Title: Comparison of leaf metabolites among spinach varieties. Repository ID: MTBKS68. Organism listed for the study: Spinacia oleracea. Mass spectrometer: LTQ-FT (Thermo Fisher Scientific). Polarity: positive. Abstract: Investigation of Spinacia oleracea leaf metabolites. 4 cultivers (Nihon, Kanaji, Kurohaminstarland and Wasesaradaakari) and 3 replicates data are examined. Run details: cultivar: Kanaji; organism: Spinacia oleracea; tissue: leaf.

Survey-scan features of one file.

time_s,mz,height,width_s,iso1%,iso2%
2319,540.931,5.7e3,12,-,-
2321,398.762,1.0e4,25,-,-
2323,249.206,1.4e4,30,-,-
2324,1103.701,7.9e3,58,-,-
2326,253.086,2.6e4,11,-,-
2326,609.263,1.6e4,27,-,-
2326,394.327,1.1e4,21,-,-
2328,741.525,1.7e4,201,-,-
2328,188.019,7.6e3,20,-,-
2330,622.274,4.0e4,160,-,-
2331,810.433,1.0e4,42,-,-
2331,540.600,5.8e3,32,-,-
2333,377.041,4.2e4,18,-,-
2333,933.634,1.7e4,94,-,-
2333,142.098,1.6e4,9,-,-
2335,733.556,6.5e3,27,-,-
2337,376.034,3.2e4,9,-,-
2337,551.350,1.1e4,47,-,-
2337,812.555,8.1e3,44,-,-
2337,758.511,5.3e3,17,-,-
2341,810.900,2.0e4,13,-,-
2343,376.042,2.2e4,18,-,-
2343,540.934,5.3e3,35,-,-
2344,394.324,8.5e3,24,-,-
2344,391.284,5.8e3,14,-,-
2346,609.299,8.3e3,18,-,-
2348,253.086,2.3e4,36,-,-
2350,379.038,2.9e4,63,-,-
2350,1242.534,8.4e3,22,-,-
2351,377.041,4.5e4,17,-,-
2351,188.019,8.5e3,14,-,-
2351,1366.840,6.9e3,22,-,-
2353,236.184,4.1e4,18,-,-
2353,266.232,3.4e4,31,-,-
2353,398.761,1.3e4,17,-,-
2353,1229.542,8.2e3,24,-,-
2355,500.298,8.0e3,24,-,-
2357,142.097,1.7e4,13,-,-
2359,376.043,1.6e4,10,-,-
2359,811.380,6.9e3,20,-,-
2361,1102.568,3.9e4,14,99,-
2363,1469.753,9.5e3,16,233,-
2363,812.418,7.9e3,46,-,-
2367,142.097,2.0e4,11,-,-
2367,483.271,1.5e4,22,-,-
2367,224.186,6.9e3,30,-,-
2367,752.521,5.8e3,14,-,-
2369,758.555,4.5e4,13,-,-
2369,540.620,6.0e3,11,-,-
2369,394.326,4.6e3,8,-,-
2370,760.560,1.0e4,37,-,-
2372,811.437,6.1e3,13,-,-
2374,469.353,4.2e4,153,-,-
2374,376.034,3.3e4,27,-,-
2374,753.551,1.5e4,102,-,-
2374,621.252,6.2e3,27,-,-
2376,236.184,3.5e4,23,-,-
2376,733.557,7.8e3,53,-,-
2378,266.232,2.8e4,26,-,-
2378,447.250,1.8e4,30,-,-
2378,188.019,7.5e3,14,-,-
2378,540.599,5.1e3,14,-,-
2381,142.097,2.1e4,8,-,-
2381,672.416,2.1e4,7,-,-
2381,600.422,1.6e4,10,-,-
2381,915.604,1.3e4,104,-,-
2381,394.327,8.1e3,19,-,-
2383,655.389,2.1e4,8,-,-
2383,1495.695,1.1e4,60,-,-
2383,280.248,8.3e3,17,-,-
2384,236.184,3.5e4,15,-,-
2384,284.331,2.0e4,8,-,-
2384,304.641,1.1e4,25,-,-
2384,379.293,6.0e3,19,-,-
2386,266.232,2.4e4,7,-,-
2388,812.555,8.4e3,20,-,-
2388,540.931,6.2e3,16,-,-
2389,280.248,1.0e4,42,-,-
2389,198.185,5.8e3,9,-,-
2391,1118.664,5.3e3,21,-,-
2393,932.631,2.9e4,171,-,-
2393,609.264,1.6e4,60,-,-
2393,249.206,1.3e4,19,-,-
2393,553.597,7.6e3,15,-,-
2393,380.042,3.8e3,16,-,-
2395,266.232,2.9e4,20,-,-
2395,1132.737,1.4e4,11,-,-
2395,1242.533,6.2e3,23,-,-
2398,379.781,5.6e3,20,-,-
2400,379.787,1.2e4,146,-,-
2400,738.497,8.5e3,13,-,-
2400,188.019,8.4e3,24,-,-
2402,379.778,6.5e3,105,-,-
2404,142.097,1.3e4,8,-,-
2404,843.454,8.3e3,11,-,-
2404,760.560,7.4e3,22,-,-
2406,812.555,9.8e3,7,-,-
2406,394.337,9.6e3,27,-,-
2406,1133.740,9.1e3,75,-,-
2406,398.762,8.8e3,19,-,-
2406,189.018,4.8e3,20,-,-
2408,609.264,1.5e4,15,-,-
2408,249.206,1.4e4,38,-,-
2408,379.293,8.6e3,74,-,-
2408,343.266,6.8e3,13,-,-
2408,623.276,4.7e3,19,-,-
2411,377.041,4.2e4,10,-,-
2411,754.554,7.9e3,23,-,-
2411,236.179,5.5e3,42,-,-
2413,649.384,3.9e4,12,35,-
2413,502.280,1.7e4,10,-,-
2413,520.328,1.0e4,13,-,-
2413,253.086,9.6e3,6,-,-
2415,934.544,2.4e4,8,-,-
2415,867.371,2.3e4,10,-,-
2415,1017.517,1.3e4,12,-,-
2415,1495.680,1.2e4,14,-,-
2415,540.599,7.1e3,43,-,-
2416,1023.485,4.3e4,14,62,-
2416,1172.773,3.9e4,12,70,-
2416,432.227,1.4e4,13,-,-
2416,432.247,6.0e3,8,-,-
2416,622.289,4.2e3,12,-,-
2418,516.295,1.8e4,12,-,-
2420,447.257,1.1e4,15,-,-
2421,142.097,2.3e4,41,-,-
2423,591.498,1.2e4,112,-,-
2423,610.268,5.8e3,92,-,-
2423,378.046,4.6e3,17,-,-
2425,236.184,3.8e4,17,-,-
2425,553.261,9.9e3,13,-,-
2425,643.587,7.4e3,21,-,-
2425,1119.666,4.7e3,11,-,-
2427,515.321,4.3e4,11,22,-
2427,497.311,2.1e4,11,-,-
2429,224.185,7.7e3,17,-,-
2429,1123.593,6.9e3,8,-,-
2429,812.418,6.8e3,8,-,-
2431,253.086,1.5e4,25,-,-
2431,421.764,1.0e4,52,-,-
2431,394.333,8.4e3,28,-,-
2431,379.781,7.1e3,15,-,-
2431,932.581,4.4e3,10,-,-
2433,916.607,9.7e3,26,-,-
2433,784.476,9.0e3,25,47,-
2433,712.491,8.3e3,25,-,-
2435,759.557,2.4e4,19,-,-
2435,378.030,2.3e4,15,-,-
2435,1125.682,8.9e3,27,-,-
2435,1141.652,8.1e3,13,-,-
2437,188.018,5.7e3,41,-,-
2437,380.023,4.9e3,45,-,-
2438,609.264,1.7e4,44,-,-
2438,812.556,9.3e3,34,-,-
2438,932.610,5.4e3,19,-,-
2438,198.185,4.9e3,11,-,-
2440,266.232,2.8e4,6,-,-
2440,541.281,2.2e4,136,-,-
2440,280.248,6.5e3,15,-,-
2446,338.341,3.6e4,42,-,-
2446,266.232,2.9e4,49,-,-
2448,379.038,3.2e4,44,-,-
2448,142.097,1.8e4,36,-,-
2448,1367.845,9.6e3,13,-,-
2448,1103.701,8.9e3,41,-,-
2448,188.019,7.6e3,15,-,-
2448,754.553,6.8e3,15,-,-
2448,811.438,5.7e3,26,-,-
2450,609.264,1.9e4,40,-,-
2450,249.206,1.4e4,91,-,-
2450,540.621,6.7e3,17,-,-
2450,1125.684,6.7e3,9,-,-
2450,235.165,5.0e3,9,-,-
2452,377.041,4.3e4,30,-,-
2452,607.264,1.6e4,19,-,-
2452,541.615,9.6e3,28,-,-
2452,143.118,8.5e3,41,-,-
2452,379.792,8.4e3,30,-,-
2452,553.261,7.8e3,33,-,-
2452,224.185,6.8e3,78,-,-
2454,760.593,7.1e3,19,-,-
2454,932.582,3.1e3,7,-,-
2455,142.097,2.2e4,24,-,-
2455,1366.841,1.0e4,41,-,-
2457,520.329,1.0e4,11,-,-
2459,761.579,1.6e4,184,-,-
2459,304.637,6.2e3,13,-,-
2461,541.281,2.4e4,30,-,-
2461,520.348,1.3e4,13,-,-
2461,280.248,8.0e3,36,-,-
2461,758.615,6.4e3,41,-,-
2461,810.448,5.7e3,30,-,-
2463,338.342,4.2e4,19,-,-
2463,1160.661,2.1e4,26,-,-
2463,1159.659,1.8e4,19,-,-
2463,612.208,1.1e4,125,-,-
2463,812.418,9.0e3,37,-,-
2463,755.542,8.7e3,26,-,-
2464,551.351,9.2e3,24,-,-
2468,759.542,3.6e4,321,31,-
2468,376.033,3.0e4,15,-,-
2468,379.286,2.4e4,107,-,-
2468,810.399,2.0e4,24,-,-
2468,379.276,1.5e4,128,-,-
2468,1495.688,1.4e4,61,-,-
2468,540.935,4.8e3,15,-,-
2470,1160.328,2.3e4,30,-,-
2470,394.333,1.1e4,35,-,-
2470,469.340,3.2e3,13,-,-
2472,1159.994,2.3e4,33,62,-
2476,379.788,1.2e4,75,-,-
2477,379.279,1.3e4,116,-,-
2477,727.362,4.5e3,9,-,-
2479,398.761,1.5e4,53,-,-
2479,327.271,5.6e3,11,-,-
2481,611.287,2.6e4,210,-,-
2481,754.538,2.0e4,131,73,-
2481,810.433,1.2e4,19,-,-
2481,188.019,7.9e3,9,-,-
2481,617.420,7.6e3,17,-,-
2481,378.046,5.5e3,13,-,-
2481,610.304,4.8e3,16,-,-
2482,291.710,2.1e4,12,44,-
2482,291.712,2.1e4,12,45,-
2482,291.702,1.8e4,12,47,-
2482,142.097,1.7e4,23,-,-
2482,781.543,8.4e3,9,-,-
2484,599.409,4.0e4,14,40,-
2484,291.704,2.2e4,14,59,-
2484,235.182,1.7e4,19,-,-
2485,142.097,1.5e4,11,-,-
2485,584.445,5.4e3,9,-,-
2487,584.435,2.4e4,14,-,-
2487,235.165,7.0e3,9,-,-
2487,291.716,5.5e3,9,-,-
2488,377.041,4.2e4,20,-,-
2488,379.287,2.1e4,12,-,-
2488,856.524,1.6e4,94,58,-
2488,758.511,1.4e4,11,-,-
2488,540.955,6.7e3,20,-,-
2490,811.439,5.9e3,22,-,-
2490,818.412,5.7e3,13,-,-
2491,737.495,8.7e3,6,-,-
2493,784.602,5.9e3,11,-,-
2494,839.498,2.4e4,109,-,-
2494,376.042,1.9e4,13,-,-
2494,339.345,1.6e4,44,-,-
2494,760.590,9.2e3,10,-,-
2496,189.018,6.1e3,13,-,-
2496,379.794,5.5e3,27,-,-
2498,280.248,8.0e3,11,-,-
2499,540.934,5.0e3,8,-,-
2501,377.041,3.8e4,7,-,-
2501,236.184,3.5e4,11,-,-
2501,812.556,8.4e3,29,-,-
2502,142.097,1.8e4,34,-,-
2504,379.788,1.3e4,56,-,-
2504,399.263,8.2e3,15,-,-
2504,643.586,6.4e3,19,-,-
2504,338.336,4.7e3,18,-,-
2506,610.269,5.1e3,8,-,-
2507,583.423,6.2e3,11,-,-
2511,553.261,1.1e4,15,-,-
2511,338.346,5.7e3,29,-,-
2512,389.270,1.3e4,15,-,-
2512,718.537,1.1e4,38,-,-
2512,379.781,6.9e3,46,-,-
2512,304.636,5.4e3,27,-,-
2514,760.591,8.1e3,46,-,-
2516,304.641,9.6e3,23,-,-
2517,716.513,1.2e4,72,-,-
2517,551.351,1.0e4,15,-,-
2519,389.270,1.4e4,8,-,-
2520,758.598,2.1e4,269,-,-
2520,380.037,7.4e3,10,-,-
2522,339.345,1.5e4,46,-,-
2522,421.764,1.1e4,18,-,-
2522,540.598,6.8e3,49,-,-
2522,782.527,6.6e3,11,-,-
2522,810.449,6.1e3,13,-,-
2524,236.184,3.6e4,42,-,-
2524,1367.844,1.2e4,21,-,-
2524,784.602,8.3e3,14,-,-
2525,810.433,9.4e3,62,-,-
2525,389.779,5.5e3,14,-,-
2527,143.118,8.7e3,56,-,-
2527,379.779,5.6e3,17,-,-
2528,338.342,4.5e4,45,-,-
2528,612.208,1.1e4,35,-,-
2528,188.019,7.0e3,24,-,-
2528,379.791,6.4e3,25,-,-
2530,609.264,1.7e4,46,27,-
2530,780.494,1.1e4,17,-,-
2531,643.587,7.3e3,11,-,-
2531,405.209,5.0e3,19,-,-
2533,759.602,1.4e4,35,-,-
2533,1495.690,1.3e4,56,-,-
2533,758.614,6.3e3,52,-,-
2533,380.041,4.6e3,22,-,-
2536,541.281,1.7e4,43,-,-
2536,811.381,9.3e3,25,-,-
2536,810.933,7.4e3,9,-,-
2536,377.035,4.9e3,12,-,-
2538,280.248,7.0e3,48,-,-
2539,266.232,2.8e4,45,-,-
2539,394.334,1.0e4,18,-,-
2539,143.118,7.4e3,14,-,-
2541,391.284,5.8e3,16,-,-
2542,389.270,1.8e4,31,-,-
2542,390.278,1.3e4,19,-,-
2542,379.279,1.1e4,28,-,-
2542,304.641,7.2e3,23,-,-
2544,1140.655,1.7e4,80,-,-
2544,755.541,1.3e4,6,-,-
2544,188.019,8.9e3,20,-,-
2544,758.511,8.7e3,30,-,-
2545,933.634,7.5e3,14,-,-
2545,781.497,5.8e3,6,-,-
2547,376.042,2.0e4,8,-,-
2550,249.206,1.5e4,17,-,-
2550,389.772,1.3e4,29,-,-
2550,1367.845,7.6e3,18,-,-
2552,715.510,4.3e4,101,-,-
2552,390.278,1.4e4,9,-,-
2552,733.557,1.2e4,32,-,-
2552,389.779,7.0e3,15,-,-
2555,1366.843,1.5e4,12,-,-
2555,235.194,5.1e3,12,-,-
2556,726.360,1.8e4,61,-,-
2559,740.522,6.3e3,8,-,-
2561,840.501,1.2e4,95,-,-
2561,1125.684,7.0e3,12,-,-
2562,376.042,2.3e4,14,-,-
2562,954.640,2.1e4,27,-,-
2562,389.772,1.6e4,24,-,-
2562,1103.703,1.1e4,87,-,-
2562,782.577,8.7e3,26,-,-
2562,714.481,7.1e3,71,-,-
2565,142.097,2.4e4,35,-,-
2567,378.041,2.4e4,11,-,-
2567,954.593,2.1e4,12,-,-
2568,853.141,1.3e4,21,-,-
2571,938.543,1.0e4,21,-,-
2571,389.252,6.2e3,14,-,-
2571,776.556,6.1e3,20,-,-
2571,614.507,4.9e3,13,-,-
2573,779.559,4.2e4,43,-,-
2573,480.309,1.5e4,15,-,-
2573,752.525,9.6e3,15,-,-
2573,853.477,8.2e3,20,-,-
2573,1118.660,4.7e3,26,-,-
2574,142.097,2.4e4,6,-,-
2574,390.780,1.8e4,18,-,-
2574,379.286,1.4e4,26,-,-
2574,379.279,1.0e4,27,-,-
2576,878.044,1.3e4,20,-,-
2576,389.765,1.3e4,74,-,-
2576,714.533,7.0e3,9,-,-
2577,1119.728,4.1e4,300,-,-
2577,378.029,1.9e4,32,-,-
2577,954.520,1.2e4,18,-,-
2577,937.636,7.7e3,30,-,-
2577,378.046,5.0e3,15,-,-
2577,235.165,4.5e3,12,-,-
2580,266.233,2.7e4,62,-,-
2580,938.550,1.1e4,8,-,-
2580,614.469,8.1e3,24,-,-
2582,1279.211,2.0e4,34,-,-
2582,1387.820,1.4e4,38,-,-
2582,940.598,9.7e3,15,-,-
2582,306.738,7.4e3,30,-,-
2582,759.602,7.4e3,11,-,-
2585,609.264,2.2e4,101,35,-
2585,389.773,1.9e4,45,-,-
2585,976.551,1.0e4,27,-,-
2585,380.026,7.0e3,15,-,-
2585,143.118,6.9e3,9,-,-
2586,488.272,4.5e4,79,-,-
2586,775.553,1.5e4,27,-,-
2588,376.031,2.4e4,26,-,-
2588,142.097,2.3e4,18,-,-
2588,957.627,2.3e4,33,-,-
2588,775.502,1.8e4,48,55,-
2588,249.206,1.6e4,43,-,-
2588,390.286,1.5e4,21,-,-
2588,335.258,1.5e4,21,-,-
2588,758.510,1.3e4,43,-,-
2588,389.278,1.1e4,30,-,-
2588,955.668,1.0e4,24,-,-
2588,614.470,1.0e4,10,-,-
2588,784.636,9.1e3,25,-,-
2588,488.262,7.3e3,13,-,-
2589,954.568,4.4e4,64,44,-
2589,389.260,3.1e4,58,-,-
2589,779.574,2.5e4,21,-,-
2589,1132.742,1.9e4,108,54,-
2589,968.633,1.5e4,22,-,-
2589,477.311,1.5e4,52,-,-
2589,379.287,1.3e4,24,-,-
2589,726.360,1.2e4,15,-,-
